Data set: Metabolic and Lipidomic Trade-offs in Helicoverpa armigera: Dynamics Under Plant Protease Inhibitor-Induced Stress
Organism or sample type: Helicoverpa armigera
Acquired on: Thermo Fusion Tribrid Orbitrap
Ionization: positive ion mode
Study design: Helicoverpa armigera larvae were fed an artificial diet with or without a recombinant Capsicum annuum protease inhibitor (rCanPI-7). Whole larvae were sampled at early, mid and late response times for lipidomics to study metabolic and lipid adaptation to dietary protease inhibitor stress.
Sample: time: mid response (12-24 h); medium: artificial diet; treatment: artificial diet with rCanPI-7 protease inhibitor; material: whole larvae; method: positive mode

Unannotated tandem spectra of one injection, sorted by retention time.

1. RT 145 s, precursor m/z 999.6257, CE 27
# Mass;rel_int
86.0960;24
104.1065;42
184.0722;999
185.0757;173
186.0765;58
337.2716;43
503.3295;27
520.3366;65
521.3398;90
522.2533;41
522.3427;65

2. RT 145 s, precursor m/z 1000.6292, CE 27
# Mass;rel_int
104.1065;50
184.0721;999
185.0757;250
186.0766;114
337.2717;64
338.2743;42
503.3297;25
520.3358;35
521.3399;81
522.2527;43
522.3420;85
523.2578;33
523.3459;51

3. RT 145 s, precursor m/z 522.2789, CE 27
# Mass;rel_int
86.0961;26
104.1065;66
105.1099;21
184.0724;999
185.0757;406
186.0765;285
337.2718;20
504.3326;40

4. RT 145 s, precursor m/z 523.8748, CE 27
# Mass;rel_int
86.0961;42
95.0851;27
104.1065;68
105.1099;31
121.1004;21
135.1160;25
184.0723;805
185.0758;443
186.0766;523
187.0800;130
265.2511;27
338.2748;27
339.2872;999
352.2822;21
505.3354;34

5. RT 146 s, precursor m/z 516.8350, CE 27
# Mass;rel_int
96.0436;102
104.1065;155
108.9357;100
133.1003;239
136.9392;102
146.9808;96
147.0794;258
179.9811;598
249.7682;102
319.1934;116
337.2729;125
455.1840;656
456.1881;148
457.2295;326
473.1950;999
474.1991;324
501.9753;94

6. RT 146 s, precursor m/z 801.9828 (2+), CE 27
# Mass;rel_int
86.0960;61
104.1065;164
146.9808;256
173.5025;107
184.0716;21
337.2712;94
359.2530;39
431.2846;67
483.2451;857
483.2861;24
484.2483;90
542.3184;999
543.3210;114

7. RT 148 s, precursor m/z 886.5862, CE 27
# Mass;rel_int
337.2715;999
460.2794;21

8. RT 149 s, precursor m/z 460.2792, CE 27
# Mass;rel_int
82.0438;502
86.1200;558
117.0544;562
155.0090;999
188.2234;529
227.1299;559
263.2335;637
267.0422;527
267.0775;591
306.2769;855
404.2043;655
407.1031;713
407.1394;556
460.2765;590

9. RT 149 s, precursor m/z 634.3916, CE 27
# Mass;rel_int
133.0853;26
163.1108;28
165.0536;235
179.1050;20
221.1161;162
267.1210;712
283.1158;836
285.1308;88
323.1832;557
339.1781;509
379.2456;37
431.1673;999
449.1782;248
487.2296;490
505.2404;35
543.2921;390
599.3519;23

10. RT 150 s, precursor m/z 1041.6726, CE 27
# Mass;rel_int
86.0961;37
104.1065;345
105.1098;55
184.0723;999
185.0757;175
186.0765;50
483.2455;86
502.3265;47
503.3296;66
504.3327;43
520.3368;190
521.3400;303
522.3428;178
542.3188;60

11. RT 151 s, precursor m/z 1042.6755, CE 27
# Mass;rel_int
86.0959;43
104.1065;414
105.1098;86
146.9810;50
184.0722;999
185.0757;224
186.0766;130
483.2454;155
484.2486;82
502.3269;46
503.3296;54
504.3328;59
520.3368;135
521.3402;247
522.3429;252
523.3458;119
542.3181;99
543.3223;56

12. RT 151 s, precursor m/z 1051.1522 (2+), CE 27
# Mass;rel_int
86.0959;113
104.1065;999
146.9811;51
173.4957;73
173.5055;81
184.0722;596
198.0874;84
483.2453;306
484.2489;54
502.3264;107
520.3364;646
521.3399;66
531.3219;46
534.3536;85
542.3187;714
543.3229;113
1051.1522;57
1061.6449;47

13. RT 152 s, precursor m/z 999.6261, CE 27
# Mass;rel_int
86.0961;33
104.1065;340
105.1099;60
184.0722;999
185.0757;193
186.0765;64
337.2718;43
461.2014;21
502.3263;54
503.3293;84
504.3319;58
520.3368;193
521.3400;314
522.2536;83
522.3427;239

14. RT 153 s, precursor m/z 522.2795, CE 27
# Mass;rel_int
86.0961;37
104.1066;409
105.1099;132
184.0725;999
185.0757;400
186.0766;287
337.2719;28
504.3327;133

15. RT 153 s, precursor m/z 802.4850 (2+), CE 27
# Mass;rel_int
86.0961;89
104.1065;704
105.1098;20
146.9809;170
173.4995;129
337.2711;52
359.2533;23
483.2451;999
484.2486;201
542.3185;989
543.3222;198

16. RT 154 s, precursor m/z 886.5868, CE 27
# Mass;rel_int
263.2352;39
306.2775;24
337.2714;999
460.2787;49
478.2892;39
483.2460;25
542.3173;24

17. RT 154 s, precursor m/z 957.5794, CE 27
# Mass;rel_int
104.1061;27
206.8413;23
216.0610;27
263.2351;56
306.2776;44
337.2711;960
338.2747;999
339.2776;433
460.2787;68
461.2817;75
462.2839;68
473.4091;26
478.2894;63
479.2920;69
480.2972;54
553.7405;26
901.5247;31

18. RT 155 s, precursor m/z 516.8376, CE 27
# Mass;rel_int
104.1063;158
106.9011;147
119.0846;156
130.9042;118
133.1001;211
146.9807;176
147.0797;290
149.8510;136
179.9808;201
185.2132;105
367.2870;116
406.2386;143
406.2734;140
455.1843;754
456.1882;252
457.2300;261
473.1950;999
474.1993;446

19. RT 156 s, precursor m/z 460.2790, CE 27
# Mass;rel_int
111.9103;491
125.0581;561
155.0094;999
158.1104;580
190.0422;561
306.2772;848

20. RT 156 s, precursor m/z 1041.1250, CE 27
# Mass;rel_int
86.0960;35
104.1065;382
105.1098;38
184.0722;999
185.0757;110
483.2452;55
502.3261;82
503.3295;80
520.3366;339
521.3398;350
522.3425;21
542.3188;40

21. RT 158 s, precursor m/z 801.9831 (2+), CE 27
# Mass;rel_int
86.0959;74
104.1064;562
146.9808;138
148.8429;30
173.5019;32
337.2714;68
359.2530;22
483.2449;924
484.2486;71
542.3183;999
543.3211;112

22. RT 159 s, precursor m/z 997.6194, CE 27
# Mass;rel_int
86.0960;29
104.1065;310
184.0721;999
502.3259;149
520.3364;581

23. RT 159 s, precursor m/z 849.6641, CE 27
# Mass;rel_int
86.0960;25
104.1064;308
184.0721;999
502.3260;123
520.3364;503

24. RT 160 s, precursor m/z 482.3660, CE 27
# Mass;rel_int
86.0961;23
89.0593;30
104.1065;240
133.0852;28
184.0721;649
227.1990;999
464.3107;49

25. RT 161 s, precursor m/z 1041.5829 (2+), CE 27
# Mass;rel_int
86.0960;36
104.1064;530
105.1098;33
146.9809;65
173.4972;31
184.0721;597
185.0757;77
483.2449;584
484.2483;68
502.3244;57
503.3289;38
504.3341;28
520.3364;328
521.3395;370
522.2527;45
522.3425;248
542.3183;999
543.3211;90

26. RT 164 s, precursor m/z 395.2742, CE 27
# Mass;rel_int
89.0592;6
108.9979;6
147.0793;27
148.8360;13
148.8450;19
148.8555;10
227.1991;135
228.2024;292
395.2742;999

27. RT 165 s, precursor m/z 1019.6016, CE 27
# Mass;rel_int
86.0955;48
104.1064;415
146.9809;198
184.0718;47
337.2713;70
359.2528;33
483.2043;22
483.2450;999
542.3182;688

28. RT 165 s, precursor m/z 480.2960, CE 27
# Mass;rel_int
81.0695;39
95.0850;35
109.1007;27
306.2777;21
308.2932;308
337.2714;287
338.2748;216
339.2776;999

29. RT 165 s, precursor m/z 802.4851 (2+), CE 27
# Mass;rel_int
86.0960;45
104.1064;472
146.9807;187
173.4945;84
173.5039;223
183.1813;27
184.0723;35
311.8858;27
337.2727;78
359.2546;54
442.9900;27
483.2449;931
484.2488;186
542.3181;999
543.3214;264
653.1305;37
1388.4062;31
1564.2382;28

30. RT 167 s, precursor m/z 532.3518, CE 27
# Mass;rel_int
319.1074;76
375.1694;999
431.2316;662
487.2941;257
532.3526;115

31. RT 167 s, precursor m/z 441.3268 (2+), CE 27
# Mass;rel_int
80.0540;122
87.0437;46
89.0593;835
102.0670;215
111.0723;40
124.0799;156
131.0697;45
133.0852;999
146.0929;73
155.0981;163
177.1110;426
199.1239;141
221.1369;121
340.2069;72
415.2508;41
459.2767;82
503.3035;53
547.3304;36

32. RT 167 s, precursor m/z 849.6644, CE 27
# Mass;rel_int
86.0960;21
104.1065;236
184.0722;999
502.3264;90
509.2763;36
520.3362;377

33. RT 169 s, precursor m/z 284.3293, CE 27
# Mass;rel_int
284.2922;8
284.3293;999

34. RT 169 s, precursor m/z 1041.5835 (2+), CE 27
# Mass;rel_int
104.1065;304
146.9808;105
148.8307;70
148.8415;64
148.8614;47
173.4977;97
184.0722;309
337.2731;44
483.2453;611
520.3365;116
521.3405;161
522.2544;52
522.3444;96
542.3179;999
1046.2839;42
1131.2786;44
1298.9135;41
1685.6577;46

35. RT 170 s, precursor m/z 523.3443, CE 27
# Mass;rel_int
86.0960;49
104.1064;351
105.1097;152
106.1106;27
167.9790;37
184.0721;999
185.0756;514
186.0765;585
187.0799;130
337.2718;42
338.2749;161
359.1801;174
462.2045;112
505.3347;133
523.3442;157

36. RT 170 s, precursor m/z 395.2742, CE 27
# Mass;rel_int
95.0850;5
147.0794;14
227.1991;67
228.2024;136
395.2741;999

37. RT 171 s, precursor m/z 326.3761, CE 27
# Mass;rel_int
186.2205;22
326.3759;999

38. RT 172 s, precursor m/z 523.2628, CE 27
# Mass;rel_int
86.0959;8
104.1065;54
105.1098;19
167.9788;7
184.0721;158
185.0757;84
186.0765;99
187.0799;19
338.2748;35
359.1806;40
462.2039;18
505.3346;20
523.2631;999

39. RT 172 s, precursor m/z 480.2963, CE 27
# Mass;rel_int
81.0693;33
95.0849;36
97.1006;23
109.1005;26
308.2931;435
337.2715;311
338.2752;214
339.2776;999

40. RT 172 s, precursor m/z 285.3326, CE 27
# Mass;rel_int
173.5001;13
285.3326;999

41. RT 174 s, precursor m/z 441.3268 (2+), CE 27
# Mass;rel_int
80.0540;146
87.0436;60
89.0593;877
102.0670;226
124.0799;160
131.0694;46
133.0851;999
146.0929;69
155.0981;166
164.1029;41
173.5008;50
177.1109;482
199.1238;146
221.1369;135
283.1733;41
340.2072;42
459.2776;53
503.3016;74

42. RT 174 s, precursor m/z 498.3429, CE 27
# Mass;rel_int
86.0960;22
184.0723;999
185.0757;421
186.0765;314
480.3326;25

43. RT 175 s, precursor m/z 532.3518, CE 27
# Mass;rel_int
147.0794;32
319.1073;55
375.1695;999
431.2318;658
487.2586;24
487.2946;239
532.3518;114

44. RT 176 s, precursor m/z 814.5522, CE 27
# Mass;rel_int
86.0960;77
146.9809;377
313.2717;183
459.2454;999
518.3184;920

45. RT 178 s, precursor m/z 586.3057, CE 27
# Mass;rel_int
86.0960;84
146.9810;432
313.2717;219
459.2455;999
518.3185;741

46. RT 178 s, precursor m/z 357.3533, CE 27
# Mass;rel_int
88.0753;13
106.0857;15
339.3429;36
357.3534;999

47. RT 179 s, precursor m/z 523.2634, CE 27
# Mass;rel_int
86.0960;7
104.1065;50
105.1097;24
167.9784;6
184.0722;156
185.0759;76
186.0766;96
187.0800;23
337.2714;8
338.2751;42
359.1809;35
375.1761;5
462.2042;18
505.3366;16
523.2635;999

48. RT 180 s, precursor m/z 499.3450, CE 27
# Mass;rel_int
86.0961;33
147.0794;23
184.0722;999
185.0757;585
186.0765;730
187.0800;170
481.3355;32
499.3455;24

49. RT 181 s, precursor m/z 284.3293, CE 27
# Mass;rel_int
284.2921;8
284.3292;999

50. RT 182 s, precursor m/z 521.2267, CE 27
# Mass;rel_int
86.0961;28
104.1065;219
105.1098;48
184.0723;999
185.0756;243
503.3295;67
521.2255;33

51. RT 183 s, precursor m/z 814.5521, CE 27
# Mass;rel_int
86.0960;111
146.9809;378
313.2716;200
459.2454;999
518.3185;934

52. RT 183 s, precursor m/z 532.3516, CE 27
# Mass;rel_int
133.1004;43
319.1088;71
375.1695;999
431.2316;653
487.2935;265
532.3513;79

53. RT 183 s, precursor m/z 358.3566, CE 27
# Mass;rel_int
88.0752;11
106.0857;11
340.3463;31
358.3563;999

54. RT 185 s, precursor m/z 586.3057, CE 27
# Mass;rel_int
86.0960;85
104.1064;22
146.9809;460
313.2717;210
459.2454;999
518.3184;716

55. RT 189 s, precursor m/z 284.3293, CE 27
# Mass;rel_int
284.2919;13
284.3291;999

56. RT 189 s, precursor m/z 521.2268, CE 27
# Mass;rel_int
86.0960;29
104.1064;262
105.1098;63
184.0721;999
185.0756;229
503.3292;75
521.2238;59

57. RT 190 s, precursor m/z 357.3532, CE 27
# Mass;rel_int
88.0753;13
106.0858;14
339.3429;39
357.3533;999

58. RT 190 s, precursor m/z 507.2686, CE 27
# Mass;rel_int
359.1804;41
507.2682;999

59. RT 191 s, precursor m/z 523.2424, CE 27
# Mass;rel_int
184.0723;999
185.0755;237
505.3453;21

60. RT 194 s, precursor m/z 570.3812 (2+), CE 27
# Mass;rel_int
87.0436;50
89.0593;186
99.0437;30
111.0433;28
133.0852;229
155.0690;29
173.4969;34
177.1110;83
255.2301;999
256.2335;55
371.2250;75
